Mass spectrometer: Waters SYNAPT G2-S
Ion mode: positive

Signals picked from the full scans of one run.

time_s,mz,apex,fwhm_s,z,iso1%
281,133.065,8.0e2,20,-,-
281,155.085,7.9e2,15,-,-
281,151.112,5.6e2,33,-,-
281,207.111,5.1e2,64,-,-
281,179.106,3.9e2,44,-,-
286,218.928,1.6e3,141,-,-
286,191.144,1.6e3,15,-,-
286,486.232,1.3e3,32,-,-
286,283.166,1.3e3,45,-,-
286,279.120,8.1e2,40,-,-
286,191.070,5.2e2,33,-,-
286,138.990,4.7e2,45,-,-
286,140.995,2.3e2,51,-,-
290,457.204,2.2e3,16,-,-
290,453.194,1.9e3,20,-,-
290,112.956,1.4e3,194,-,-
290,192.949,1.1e3,96,-,-
290,281.173,9.9e2,15,-,-
290,269.911,7.2e2,108,-,-
290,309.178,6.6e2,28,-,-
290,237.935,5.3e2,92,-,-
290,217.102,3.1e2,31,-,-
290,299.090,2.9e2,20,-,-
293,209.939,1.2e3,81,-,-
293,136.931,1.0e3,84,-,-
293,131.951,5.7e2,146,-,-
293,193.131,5.2e2,69,-,-
293,196.912,5.0e2,68,-,-
293,279.864,4.7e2,59,-,-
293,135.993,3.6e2,76,-,-
293,251.902,3.1e2,28,-,-
298,370.222,1.1e3,28,-,-
298,286.921,1.0e3,89,-,-
298,467.189,9.3e2,20,-,-
298,227.884,5.1e2,56,-,-
298,184.886,5.0e2,81,-,-
298,214.918,4.6e2,112,-,-
298,270.908,4.5e2,59,-,-
298,149.907,3.4e2,72,-,-
298,111.969,3.3e2,56,-,-
